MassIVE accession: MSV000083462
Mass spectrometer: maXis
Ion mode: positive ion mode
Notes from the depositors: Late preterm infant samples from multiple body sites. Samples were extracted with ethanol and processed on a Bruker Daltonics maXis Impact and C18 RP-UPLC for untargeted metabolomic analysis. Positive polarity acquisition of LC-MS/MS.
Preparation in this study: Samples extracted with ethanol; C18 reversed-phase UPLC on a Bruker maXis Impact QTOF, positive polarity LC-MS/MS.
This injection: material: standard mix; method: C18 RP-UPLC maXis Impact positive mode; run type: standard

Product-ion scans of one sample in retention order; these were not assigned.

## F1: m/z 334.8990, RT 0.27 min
| m/z | rel. int. |
|---|---|
| 105.034 | 50 |
| 106.038 | 5 |
| 149.061 | 100 |
| 150.062 | 25 |
| 151.067 | 6 |
| 292.895 | 5 |
| 294.909 | 5 |
| 312.911 | 7 |

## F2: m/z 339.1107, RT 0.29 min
| m/z | rel. int. |
|---|---|
| 105.033 | 11 |
| 131.003 | 2 |
| 163.075 | 9 |
| 337.106 | 100 |
| 339.108 | 4 |

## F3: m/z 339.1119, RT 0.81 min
| m/z | rel. int. |
|---|---|
| 105.033 | 18 |
| 131.001 | 7 |
| 149.012 | 6 |
| 149.063 | 6 |
| 151.009 | 8 |
| 163.078 | 15 |
| 167.019 | 6 |
| 169.019 | 6 |
| 197.010 | 5 |
| 337.027 | 5 |
| 337.106 | 100 |
| 339.108 | 5 |

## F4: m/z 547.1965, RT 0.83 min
| m/z | rel. int. |
|---|---|
| 233.079 | 17 |
| 337.105 | 100 |
| 338.109 | 24 |
| 339.109 | 2 |

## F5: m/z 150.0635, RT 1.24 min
| m/z | rel. int. |
|---|---|
| 77.039 | 22 |
| 95.049 | 30 |
| 105.003 | 3 |
| 105.035 | 100 |
| 106.036 | 8 |

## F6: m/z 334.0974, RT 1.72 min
| m/z | rel. int. |
|---|---|
| 105.033 | 26 |
| 106.038 | 3 |
| 149.060 | 100 |
| 150.063 | 7 |
| 179.003 | 3 |
| 197.013 | 6 |
| 215.021 | 4 |

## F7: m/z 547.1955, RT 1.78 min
| m/z | rel. int. |
|---|---|
| 233.079 | 12 |
| 234.082 | 2 |
| 267.058 | 2 |
| 337.105 | 100 |
| 338.110 | 28 |
| 339.112 | 4 |

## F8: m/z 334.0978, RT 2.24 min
| m/z | rel. int. |
|---|---|
| 95.050 | 2 |
| 105.034 | 42 |
| 106.035 | 3 |
| 131.004 | 4 |
| 149.020 | 2 |
| 149.060 | 100 |
| 150.065 | 10 |
| 179.001 | 3 |
| 197.012 | 6 |
| 215.023 | 7 |
| 285.062 | 2 |

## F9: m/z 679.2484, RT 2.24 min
| m/z | rel. int. |
|---|---|
| 243.099 | 2 |
| 337.105 | 50 |
| 338.109 | 12 |
| 365.137 | 100 |
| 366.141 | 25 |
| 367.147 | 3 |
| 391.090 | 2 |

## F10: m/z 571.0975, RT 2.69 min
| m/z | rel. int. |
|---|---|
| 156.013 | 3 |
| 226.024 | 3 |
| 271.032 | 2 |
| 279.092 | 3 |
| 293.015 | 16 |
| 294.014 | 3 |
| 301.074 | 100 |
| 302.078 | 20 |
| 303.070 | 6 |
| 311.027 | 2 |
| 337.104 | 2 |
| 345.000 | 4 |
| 363.011 | 3 |
| 365.135 | 4 |

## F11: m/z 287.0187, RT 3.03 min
| m/z | rel. int. |
|---|---|
| 65.039 | 4 |
| 92.049 | 67 |
| 93.053 | 2 |
| 108.044 | 100 |
| 109.047 | 5 |
| 110.060 | 10 |
| 120.056 | 5 |
| 130.017 | 9 |
| 132.014 | 5 |
| 156.012 | 99 |
| 157.014 | 9 |
| 158.009 | 3 |

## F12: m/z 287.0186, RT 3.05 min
| m/z | rel. int. |
|---|---|
| 65.039 | 3 |
| 80.050 | 2 |
| 92.049 | 66 |
| 93.053 | 4 |
| 108.044 | 100 |
| 109.048 | 8 |
| 110.060 | 12 |
| 120.056 | 4 |
| 130.017 | 10 |
| 132.014 | 4 |
| 156.012 | 84 |
| 157.015 | 7 |
| 158.008 | 4 |
